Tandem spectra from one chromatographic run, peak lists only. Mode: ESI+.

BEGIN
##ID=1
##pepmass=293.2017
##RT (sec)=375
293.202 / 100; 151.107 / 79; 215.015 / 33; 95.046 / 32; 105.030 / 28; 197.006 / 21
105.067 / 14; 93.068 / 12; 149.092 / 12; 163.110 / 12; 119.081 / 11; 107.047 / 11
165.123 / 11; 223.127 / 10; 179.137 / 9; 95.081 / 9; 131.086 / 8; 121.062 / 8
79.050 / 7; 109.062 / 7; 149.053 / 6; 178.996 / 6
END

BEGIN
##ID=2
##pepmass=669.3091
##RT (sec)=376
337.094 / 100; 373.215 / 86; 391.224 / 32; 371.199 / 28; 338.096 / 21; 355.205 / 21
374.219 / 18; 669.308 / 18; 353.148 / 17; 511.145 / 16; 233.066 / 16; 353.184 / 13
369.184 / 12; 353.070 / 12; 149.056 / 10; 247.077 / 9; 215.054 / 8; 370.183 / 7
525.163 / 7; 261.093 / 7; 512.153 / 7; 229.066 / 6
END

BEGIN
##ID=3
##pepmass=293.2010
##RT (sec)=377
151.107 / 100; 215.015 / 84; 197.006 / 48; 293.200 / 44; 105.030 / 44; 178.996 / 31
95.046 / 26; 160.988 / 22; 285.054 / 21; 192.997 / 12; 149.054 / 11; 91.051 / 10
249.055 / 9; 174.985 / 9; 93.066 / 9; 152.110 / 9; 95.082 / 9; 179.136 / 8
216.017 / 7; 81.068 / 7; 105.066 / 6; 267.043 / 6
END

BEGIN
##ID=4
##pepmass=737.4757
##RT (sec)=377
737.477 / 100; 734.292 / 7; 674.276 / 5; 735.300 / 4; 337.092 / 3; 149.055 / 3
423.218 / 2; 421.170 / 2; 421.206 / 2; 423.256 / 2; 421.246 / 1; 554.246 / 1
494.223 / 1; 189.105 / 1; 365.126 / 1; 434.200 / 1; 125.093 / 1; 422.207 / 1
441.195 / 1; 371.194 / 1; 427.187 / 1; 733.287 / 1
END

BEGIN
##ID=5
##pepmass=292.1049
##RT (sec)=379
215.015 / 100; 197.005 / 66; 105.030 / 63; 178.997 / 47; 285.054 / 29; 174.984 / 20
192.997 / 19; 267.046 / 15; 95.045 / 14; 160.986 / 13; 249.056 / 13; 241.030 / 11
146.993 / 10; 231.048 / 10; 151.109 / 10; 247.076 / 10; 177.122 / 9; 149.054 / 9
223.017 / 7; 93.066 / 6; 229.070 / 6; 150.982 / 6
END

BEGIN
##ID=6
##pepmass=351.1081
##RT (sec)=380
351.110 / 100; 105.031 / 31; 119.046 / 18; 149.055 / 13; 215.012 / 10; 225.041 / 7
197.004 / 6; 349.192 / 6; 229.065 / 5; 121.095 / 5; 95.045 / 4; 106.034 / 4
109.061 / 4; 107.083 / 4; 150.984 / 4; 168.989 / 4
END

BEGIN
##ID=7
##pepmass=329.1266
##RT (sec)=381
149.055 / 100; 163.070 / 50; 119.045 / 36; 105.030 / 29; 164.074 / 5; 150.059 / 5
120.049 / 3; 106.032 / 2; 91.051 / 1
END

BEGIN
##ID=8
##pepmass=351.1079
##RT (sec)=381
351.108 / 100; 105.030 / 17; 149.056 / 15; 119.045 / 11; 212.978 / 4; 197.007 / 4
215.013 / 3; 164.992 / 3; 283.016 / 3; 95.044 / 3; 91.053 / 3; 163.071 / 3
229.033 / 2; 238.988 / 2; 150.979 / 2; 211.021 / 2; 231.128 / 2; 349.160 / 2
267.042 / 2; 194.999 / 2; 285.058 / 2
END

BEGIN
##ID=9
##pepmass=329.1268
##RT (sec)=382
149.055 / 100; 163.069 / 71; 119.045 / 52; 105.030 / 27; 164.073 / 7; 150.059 / 5
120.049 / 4; 91.050 / 3; 106.033 / 1
END

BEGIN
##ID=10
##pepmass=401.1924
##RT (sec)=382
401.192 / 100; 345.132 / 39; 149.055 / 22; 105.029 / 15; 289.073 / 11; 215.016 / 9
346.139 / 6; 271.062 / 5; 399.288 / 4; 347.139 / 4; 197.005 / 3; 163.071 / 3
285.056 / 3; 147.037 / 2; 399.060 / 2; 173.125 / 2; 296.085 / 2; 311.174 / 2
371.069 / 2; 178.995 / 1; 214.978 / 1
END

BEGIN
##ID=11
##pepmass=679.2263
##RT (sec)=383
351.108 / 100; 365.123 / 35; 352.111 / 20; 337.093 / 17; 366.126 / 6; 338.095 / 4
353.112 / 3; 149.055 / 2; 367.129 / 1; 371.199 / 1
END

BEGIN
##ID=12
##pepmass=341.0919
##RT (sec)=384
105.030 / 100; 163.070 / 61; 149.054 / 19; 215.015 / 12; 197.004 / 9; 339.166 / 9
119.045 / 9; 106.035 / 7; 283.014 / 6; 150.978 / 5; 285.055 / 5; 178.994 / 5
339.096 / 5; 164.072 / 5; 229.032 / 4; 95.045 / 3; 283.101 / 3; 91.052 / 3
238.995 / 2; 168.991 / 2; 216.021 / 2; 239.991 / 2
END

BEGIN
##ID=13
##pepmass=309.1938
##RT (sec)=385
193.116 / 100; 123.039 / 15; 194.118 / 11; 179.100 / 5; 105.030 / 5; 81.031 / 3
180.109 / 3; 109.060 / 3; 95.046 / 2; 105.067 / 2; 121.099 / 2; 109.098 / 2
215.017 / 2; 263.188 / 2; 95.082 / 2; 107.082 / 2; 197.003 / 2; 137.057 / 2
181.115 / 2; 99.079 / 1; 91.051 / 1; 93.066 / 1
END

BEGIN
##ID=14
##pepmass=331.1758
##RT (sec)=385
149.054 / 100; 105.030 / 28; 150.058 / 11; 163.070 / 6; 215.015 / 4; 119.045 / 4
197.005 / 2; 106.034 / 2; 178.997 / 1; 331.179 / 1
END

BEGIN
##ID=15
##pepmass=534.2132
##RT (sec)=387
149.054 / 100; 193.079 / 11; 150.058 / 10; 105.030 / 9; 278.071 / 4; 351.131 / 3
113.056 / 3; 194.082 / 1; 307.106 / 1; 347.096 / 1
END

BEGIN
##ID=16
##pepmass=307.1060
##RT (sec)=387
165.085 / 100; 105.030 / 33; 149.054 / 28; 179.100 / 14; 193.115 / 11; 163.069 / 6
291.186 / 5; 166.090 / 4; 263.192 / 4; 123.039 / 4; 205.151 / 3; 151.106 / 3
165.123 / 3; 167.101 / 2; 91.052 / 2; 197.005 / 2; 107.083 / 2; 125.090 / 2
109.021 / 2; 245.181 / 2; 150.979 / 2; 95.043 / 2
END

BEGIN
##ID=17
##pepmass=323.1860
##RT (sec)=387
136.995 / 100; 155.005 / 15; 109.001 / 11; 211.065 / 4; 137.998 / 2; 105.029 / 1
END

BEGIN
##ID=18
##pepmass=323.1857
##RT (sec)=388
136.995 / 100; 155.005 / 13; 109.001 / 12; 211.065 / 4; 137.998 / 3; 105.030 / 1
END

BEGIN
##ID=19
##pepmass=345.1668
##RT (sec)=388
345.167 / 100; 105.029 / 62; 163.070 / 56; 289.107 / 54; 233.046 / 15; 164.073 / 10
215.036 / 9; 149.053 / 5; 290.109 / 5; 106.033 / 4; 285.031 / 3; 228.971 / 3
158.973 / 2; 95.045 / 2; 176.988 / 1; 212.973 / 1; 81.067 / 1; 119.048 / 1
105.064 / 1; 165.078 / 1
END

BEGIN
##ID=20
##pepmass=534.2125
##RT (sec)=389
149.054 / 100; 150.057 / 10; 193.079 / 9; 105.030 / 8; 113.055 / 4; 351.129 / 3
347.097 / 1; 194.082 / 1; 417.138 / 1
END

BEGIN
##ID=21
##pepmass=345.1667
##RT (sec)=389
105.030 / 100; 163.069 / 73; 345.166 / 24; 164.073 / 10; 289.107 / 9; 106.034 / 8
233.045 / 5; 149.053 / 4; 215.036 / 3; 150.056 / 3; 107.033 / 2; 95.046 / 2
216.019 / 2
END

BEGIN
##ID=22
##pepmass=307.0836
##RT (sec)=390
149.054 / 100; 143.101 / 59; 105.030 / 58; 165.085 / 25; 193.115 / 12; 150.059 / 10
197.002 / 9; 245.182 / 9; 179.098 / 8; 215.014 / 8; 109.025 / 7; 163.071 / 7
105.065 / 6; 144.107 / 6; 150.979 / 5; 81.064 / 5; 207.128 / 5; 133.095 / 5
95.045 / 5; 263.187 / 4; 168.989 / 4; 178.999 / 4
END

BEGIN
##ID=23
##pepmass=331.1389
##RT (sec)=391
149.054 / 100; 105.030 / 35; 150.058 / 12; 331.141 / 6; 215.015 / 5; 197.006 / 3
163.070 / 2; 106.034 / 1; 178.998 / 1; 119.043 / 1; 95.045 / 1
END

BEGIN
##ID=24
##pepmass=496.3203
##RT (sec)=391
184.066 / 100; 104.103 / 23; 496.322 / 20; 124.995 / 7; 185.070 / 5; 478.310 / 5
86.093 / 4; 258.101 / 4; 313.264 / 4; 149.054 / 3; 261.099 / 3; 479.312 / 2
105.030 / 1; 285.049 / 1; 105.106 / 1; 186.066 / 1
END

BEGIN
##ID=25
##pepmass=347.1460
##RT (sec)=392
291.087 / 100; 235.025 / 61; 347.145 / 49; 155.063 / 33; 105.031 / 18; 149.054 / 12
345.169 / 11; 215.014 / 9; 163.069 / 8; 289.111 / 7; 247.018 / 6; 178.968 / 6
236.028 / 6; 292.089 / 5; 291.042 / 5; 95.081 / 4; 267.040 / 4; 237.025 / 4
END

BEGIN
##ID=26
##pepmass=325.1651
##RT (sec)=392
156.984 / 100; 138.974 / 53; 98.980 / 45; 136.995 / 23; 110.980 / 23; 213.044 / 9
149.054 / 5; 105.029 / 4; 116.990 / 4; 155.004 / 4; 174.993 / 3; 157.986 / 3
215.017 / 3; 143.101 / 3; 128.991 / 2; 109.000 / 2; 197.006 / 2; 163.069 / 1
158.987 / 1; 139.979 / 1
END

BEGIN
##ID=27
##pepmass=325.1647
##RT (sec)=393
156.984 / 100; 138.973 / 55; 98.980 / 37; 136.994 / 31; 110.980 / 21; 105.030 / 7
155.004 / 7; 149.054 / 6; 215.014 / 4; 197.005 / 4; 213.044 / 4; 137.997 / 4
109.002 / 3; 160.987 / 3; 81.068 / 3; 116.989 / 2; 143.099 / 2; 178.994 / 2
174.995 / 2; 109.096 / 2; 163.069 / 2; 128.992 / 2
END

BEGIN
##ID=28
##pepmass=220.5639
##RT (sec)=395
105.030 / 100; 215.014 / 86; 197.004 / 60; 150.978 / 58; 178.994 / 30; 168.988 / 27
95.046 / 20; 160.984 / 19; 77.036 / 13; 106.034 / 11; 209.020 / 7; 132.967 / 7
151.982 / 6; 216.015 / 6; 212.972 / 5; 187.000 / 5; 148.983 / 5; 200.975 / 4
169.993 / 4; 149.981 / 3; 198.008 / 3; 170.989 / 3
END

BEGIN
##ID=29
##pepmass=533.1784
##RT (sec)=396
503.116 / 100; 105.029 / 94; 362.113 / 77; 163.069 / 70; 504.119 / 31; 215.014 / 12
521.126 / 11; 363.116 / 10; 399.094 / 10; 164.072 / 8; 197.004 / 8; 106.032 / 7
505.122 / 6; 359.064 / 5; 178.994 / 5; 522.131 / 4; 341.055 / 3; 400.099 / 2
160.985 / 2; 301.097 / 2; 507.110 / 2; 255.043 / 2
END

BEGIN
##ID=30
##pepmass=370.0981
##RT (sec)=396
105.029 / 100; 163.069 / 41; 253.005 / 18; 209.017 / 12; 150.978 / 8; 106.033 / 8
212.975 / 5; 95.046 / 5; 234.994 / 4; 191.007 / 4; 164.072 / 4; 168.988 / 3
357.026 / 3; 77.036 / 3; 230.985 / 3; 148.984 / 2; 130.974 / 2; 311.042 / 2
262.986 / 2; 254.008 / 2; 210.981 / 2; 316.998 / 2
END

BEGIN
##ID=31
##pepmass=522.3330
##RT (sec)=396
184.065 / 100; 105.029 / 19; 163.069 / 12; 348.097 / 8; 185.069 / 6; 475.087 / 6
124.994 / 4; 493.098 / 4; 503.118 / 4; 487.140 / 3; 362.112 / 3; 149.054 / 3
86.094 / 2; 354.123 / 2; 215.014 / 2; 476.090 / 2; 494.098 / 2; 197.004 / 2
164.072 / 1; 339.275 / 1; 488.142 / 1; 106.032 / 1
END

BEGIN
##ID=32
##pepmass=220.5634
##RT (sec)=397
215.013 / 100; 105.030 / 88; 197.004 / 50; 150.978 / 49; 178.994 / 34; 168.988 / 31
77.036 / 16; 160.984 / 15; 95.047 / 12; 209.019 / 8; 151.980 / 7; 148.983 / 6
212.973 / 5; 198.009 / 5; 106.037 / 5; 170.990 / 4; 132.970 / 4; 214.980 / 4
136.966 / 4; 147.981 / 4; 186.991 / 3; 169.991 / 3
END

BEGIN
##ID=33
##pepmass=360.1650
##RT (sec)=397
105.029 / 100; 163.069 / 89; 215.014 / 12; 164.072 / 9; 197.005 / 8; 106.033 / 7
178.994 / 4; 95.045 / 3; 77.036 / 2; 160.984 / 2
END

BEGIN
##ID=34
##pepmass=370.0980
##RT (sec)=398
105.029 / 100; 163.069 / 33; 253.006 / 13; 209.016 / 13; 106.032 / 8; 95.045 / 6
215.015 / 5; 150.979 / 4; 169.118 / 3; 212.976 / 3; 168.993 / 3; 357.025 / 3
95.078 / 3; 164.072 / 2; 191.007 / 2; 210.024 / 2; 135.074 / 2; 135.111 / 2
138.975 / 2; 254.008 / 2; 149.125 / 2; 178.995 / 2
END

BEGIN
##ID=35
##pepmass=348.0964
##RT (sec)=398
105.029 / 100; 215.014 / 47; 149.054 / 41; 197.005 / 29; 163.069 / 25; 178.994 / 25
106.033 / 18; 285.050 / 7; 95.046 / 6; 160.986 / 6; 150.055 / 4; 282.269 / 4
113.054 / 4
END

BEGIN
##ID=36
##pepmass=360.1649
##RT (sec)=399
105.029 / 100; 163.069 / 92; 215.015 / 11; 164.071 / 8; 106.033 / 8; 197.003 / 7
95.045 / 2; 149.054 / 1; 178.994 / 1; 77.035 / 1
END

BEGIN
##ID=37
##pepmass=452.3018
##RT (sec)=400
155.063 / 100; 163.126 / 42; 317.182 / 27; 157.079 / 27; 145.116 / 25; 89.056 / 20
173.074 / 18; 217.099 / 15; 111.039 / 15; 255.148 / 12; 156.067 / 9; 295.062 / 9
261.122 / 9; 105.030 / 8; 107.066 / 8; 101.092 / 7; 149.053 / 5; 318.186 / 4
311.030 / 3; 273.160 / 3; 163.068 / 3; 237.117 / 3
END

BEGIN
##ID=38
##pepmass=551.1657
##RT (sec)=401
149.053 / 100; 105.029 / 10; 150.057 / 10; 193.077 / 7
END

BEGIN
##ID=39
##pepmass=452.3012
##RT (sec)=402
155.063 / 100; 163.126 / 37; 295.059 / 34; 105.029 / 30; 145.116 / 29; 89.056 / 27
317.182 / 25; 149.054 / 21; 157.078 / 20; 111.039 / 15; 217.097 / 15; 173.073 / 12
255.148 / 11; 163.020 / 10; 163.068 / 9; 285.050 / 8; 261.121 / 8; 311.029 / 8
181.030 / 8; 215.014 / 8; 156.067 / 7; 107.065 / 7
END

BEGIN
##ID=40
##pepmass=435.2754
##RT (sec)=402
155.063 / 100; 111.039 / 21; 105.029 / 19; 157.079 / 18; 163.126 / 17; 89.056 / 16
149.054 / 13; 173.073 / 12; 145.116 / 12; 317.181 / 11; 163.068 / 10; 156.068 / 10
101.093 / 9; 266.271 / 7; 217.097 / 7; 127.072 / 6; 107.067 / 5; 261.124 / 4
295.062 / 4; 215.014 / 4; 113.054 / 4; 284.285 / 3
END

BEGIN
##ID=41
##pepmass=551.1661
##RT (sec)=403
149.053 / 100; 105.029 / 14; 150.056 / 9; 193.078 / 6; 163.068 / 4; 385.111 / 1
END

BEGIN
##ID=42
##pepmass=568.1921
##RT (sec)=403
149.053 / 100; 105.029 / 13; 193.077 / 11; 150.057 / 8; 163.067 / 4; 503.119 / 2
227.166 / 2; 194.079 / 2; 400.102 / 1; 199.174 / 1; 566.316 / 1; 295.054 / 1
END

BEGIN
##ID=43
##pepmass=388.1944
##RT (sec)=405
163.069 / 100; 105.030 / 44; 164.071 / 12; 149.053 / 4; 201.141 / 4
END

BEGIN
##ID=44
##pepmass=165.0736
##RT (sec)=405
105.030 / 100; 95.045 / 32; 77.036 / 26; 106.034 / 15; 96.049 / 4; 78.039 / 2
163.068 / 2
END

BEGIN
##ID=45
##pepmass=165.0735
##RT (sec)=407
105.030 / 100; 95.045 / 31; 77.036 / 24; 106.034 / 14; 96.048 / 3; 78.039 / 3
163.069 / 1
END

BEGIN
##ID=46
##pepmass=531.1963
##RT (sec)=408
163.068 / 100; 503.114 / 91; 362.111 / 82; 105.029 / 76; 399.093 / 52; 301.096 / 31
504.118 / 26; 521.124 / 25; 149.053 / 14; 381.084 / 13; 215.012 / 12; 400.096 / 11
164.071 / 11; 319.034 / 10; 197.003 / 8; 522.127 / 7; 363.114 / 6; 106.032 / 6
261.067 / 5; 505.121 / 4; 178.994 / 4; 249.084 / 4
END

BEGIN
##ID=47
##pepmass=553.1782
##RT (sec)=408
553.178 / 100; 149.053 / 44; 333.080 / 28; 163.068 / 25; 105.028 / 24; 431.146 / 15
150.057 / 7; 164.071 / 5; 334.082 / 5; 414.055 / 5; 106.045 / 5; 193.076 / 4
432.153 / 4; 315.990 / 4; 333.996 / 3; 388.289 / 3; 415.058 / 3; 310.034 / 2
229.975 / 2; 328.045 / 2; 266.011 / 2; 233.068 / 1
END

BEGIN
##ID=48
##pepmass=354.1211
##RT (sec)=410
105.029 / 100; 163.067 / 41; 303.057 / 8; 106.032 / 7; 199.035 / 4; 149.055 / 3
304.060 / 3; 91.048 / 3; 77.035 / 3; 95.046 / 3; 239.061 / 3
END

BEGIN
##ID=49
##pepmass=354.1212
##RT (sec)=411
105.028 / 100; 163.067 / 40; 149.054 / 18; 106.031 / 10; 303.058 / 5; 95.045 / 4
END

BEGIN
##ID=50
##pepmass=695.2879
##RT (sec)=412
163.067 / 100; 353.160 / 92; 677.279 / 70; 133.079 / 43; 335.150 / 39; 693.441 / 30
177.103 / 28; 247.193 / 27; 311.042 / 27; 89.055 / 26; 678.283 / 26; 354.163 / 24
415.061 / 23; 105.029 / 23; 121.059 / 18; 451.208 / 16; 695.292 / 16; 365.117 / 16
291.218 / 15; 102.062 / 15; 144.070 / 15; 397.055 / 14
END

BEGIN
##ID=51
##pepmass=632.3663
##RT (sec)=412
133.079 / 100; 89.055 / 57; 177.103 / 43; 121.058 / 41; 247.192 / 38; 291.216 / 27
124.074 / 25; 102.063 / 23; 451.205 / 19; 165.083 / 19; 407.182 / 16; 147.073 / 15
144.070 / 15; 87.039 / 15; 495.230 / 14; 166.082 / 12; 155.092 / 11; 146.087 / 10
163.067 / 10; 337.186 / 10; 73.025 / 8; 80.051 / 8
END

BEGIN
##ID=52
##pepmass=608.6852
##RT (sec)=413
133.079 / 100; 89.056 / 64; 177.103 / 54; 247.192 / 50; 121.059 / 38; 291.218 / 27
144.070 / 26; 451.206 / 25; 407.183 / 24; 605.389 / 23; 124.074 / 20; 165.082 / 20
166.083 / 18; 147.073 / 18; 102.062 / 17; 146.087 / 16; 495.226 / 15; 221.127 / 14
87.040 / 14; 85.097 / 12; 606.390 / 11; 188.094 / 11
END

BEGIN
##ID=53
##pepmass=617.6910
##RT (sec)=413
133.079 / 100; 89.055 / 63; 121.058 / 48; 177.103 / 46; 247.193 / 45; 124.074 / 27
291.217 / 25; 102.063 / 23; 451.206 / 20; 165.082 / 19; 407.183 / 18; 147.072 / 16
495.229 / 15; 144.070 / 15; 146.087 / 15; 539.975 / 13; 87.040 / 13; 80.051 / 13
73.026 / 12; 166.082 / 11; 155.091 / 11; 221.127 / 11
END

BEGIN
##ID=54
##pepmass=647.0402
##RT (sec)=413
133.079 / 100; 89.055 / 75; 177.103 / 49; 247.192 / 47; 121.059 / 39; 291.217 / 37
407.184 / 24; 124.074 / 23; 102.063 / 22; 451.207 / 20; 165.082 / 18; 353.158 / 18
495.231 / 18; 144.069 / 17; 163.067 / 17; 166.084 / 17; 147.073 / 16; 87.040 / 14
221.127 / 14; 146.086 / 12; 363.154 / 11; 175.087 / 11
END

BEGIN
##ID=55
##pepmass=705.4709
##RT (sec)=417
133.091 / 100; 365.147 / 72; 702.436 / 67; 89.063 / 54; 247.213 / 53; 702.939 / 52
177.118 / 45; 291.241 / 38; 121.069 / 33; 703.441 / 26; 124.085 / 23; 165.096 / 20
102.071 / 17; 147.086 / 14; 366.151 / 13; 155.104 / 13; 146.098 / 13; 144.082 / 12
87.048 / 12; 451.245 / 11; 248.216 / 10; 221.146 / 10
END

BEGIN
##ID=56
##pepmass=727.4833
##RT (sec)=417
133.090 / 100; 724.450 / 85; 724.953 / 70; 247.214 / 57; 89.063 / 54; 291.241 / 46
177.118 / 45; 725.455 / 38; 121.069 / 29; 124.085 / 21; 165.096 / 18; 102.071 / 18
166.096 / 16; 147.085 / 16; 144.082 / 16; 155.104 / 15; 451.244 / 14; 87.047 / 13
725.958 / 13; 407.217 / 13; 221.146 / 12; 146.099 / 12
END

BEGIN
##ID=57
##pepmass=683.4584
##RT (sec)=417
133.090 / 100; 680.423 / 84; 680.924 / 64; 247.214 / 56; 89.063 / 54; 177.118 / 48
291.241 / 40; 121.069 / 38; 681.427 / 32; 124.085 / 25; 165.096 / 24; 102.071 / 20
147.085 / 17; 155.104 / 16; 166.096 / 12; 144.082 / 12; 146.099 / 12; 87.047 / 12
221.145 / 11; 248.217 / 11; 451.244 / 10; 407.218 / 10
END

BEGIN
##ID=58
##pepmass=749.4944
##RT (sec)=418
133.090 / 100; 746.464 / 86; 746.968 / 72; 247.214 / 54; 89.063 / 52; 291.241 / 45
177.118 / 43; 747.469 / 38; 121.068 / 26; 144.082 / 23; 166.096 / 19; 165.096 / 18
102.071 / 17; 147.085 / 16; 451.243 / 16; 407.216 / 15; 747.971 / 15; 124.085 / 14
221.146 / 13; 87.047 / 12; 495.269 / 11; 292.244 / 11
END

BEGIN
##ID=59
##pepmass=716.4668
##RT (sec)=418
133.090 / 100; 247.214 / 65; 89.063 / 65; 177.118 / 54; 291.241 / 53; 451.245 / 30
121.069 / 26; 407.216 / 25; 144.082 / 23; 166.096 / 20; 495.272 / 20; 147.086 / 18
165.097 / 17; 221.146 / 15; 691.411 / 14; 248.217 / 14; 87.047 / 13; 85.104 / 11
149.101 / 10; 292.244 / 10; 691.918 / 10; 363.189 / 10
END

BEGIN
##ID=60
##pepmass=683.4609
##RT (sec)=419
680.429 / 100; 133.092 / 86; 680.930 / 76; 89.064 / 51; 247.216 / 50; 177.120 / 39
681.433 / 35; 291.244 / 34; 121.070 / 32; 124.086 / 19; 165.098 / 18; 102.072 / 17
147.087 / 16; 144.083 / 15; 451.249 / 14; 166.098 / 13; 681.932 / 13; 87.048 / 12
407.220 / 12; 146.100 / 12; 248.220 / 11; 495.276 / 11
END

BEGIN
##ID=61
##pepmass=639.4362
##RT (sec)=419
636.400 / 100; 133.092 / 85; 636.902 / 65; 247.216 / 53; 89.064 / 46; 121.070 / 41
637.404 / 35; 177.120 / 34; 291.244 / 30; 165.098 / 19; 124.086 / 17; 147.087 / 16
102.072 / 16; 155.106 / 11; 451.248 / 11; 637.908 / 10; 144.083 / 10; 166.099 / 10
248.220 / 10; 146.100 / 9; 87.048 / 8; 221.148 / 8
END

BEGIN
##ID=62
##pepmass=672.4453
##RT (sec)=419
133.092 / 100; 89.064 / 65; 247.215 / 64; 291.244 / 53; 177.120 / 48; 451.248 / 36
121.070 / 33; 407.221 / 29; 144.083 / 26; 495.278 / 24; 147.086 / 19; 166.098 / 18
165.098 / 18; 647.395 / 16; 87.048 / 14; 363.192 / 13; 221.147 / 12; 149.103 / 12
85.105 / 12; 647.892 / 11; 248.221 / 11; 452.252 / 10
END

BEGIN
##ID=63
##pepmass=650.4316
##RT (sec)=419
133.092 / 100; 89.064 / 70; 247.216 / 70; 291.244 / 50; 177.120 / 46; 451.248 / 35
121.070 / 33; 407.221 / 31; 495.278 / 27; 147.087 / 24; 144.083 / 22; 165.098 / 21
166.098 / 18; 184.082 / 15; 248.220 / 13; 363.192 / 12; 221.147 / 12; 85.105 / 11
625.379 / 10; 149.103 / 10; 452.251 / 10; 292.248 / 10
END

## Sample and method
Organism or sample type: Homo sapiens
Acquired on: maXis
Study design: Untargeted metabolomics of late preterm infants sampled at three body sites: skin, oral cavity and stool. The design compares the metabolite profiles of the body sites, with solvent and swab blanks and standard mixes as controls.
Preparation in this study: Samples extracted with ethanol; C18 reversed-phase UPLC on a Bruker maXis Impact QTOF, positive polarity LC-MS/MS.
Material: oral cavity swab
Clinical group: healthy late preterm infant
Method: C18 RP-UPLC maXis Impact positive mode
Keywords: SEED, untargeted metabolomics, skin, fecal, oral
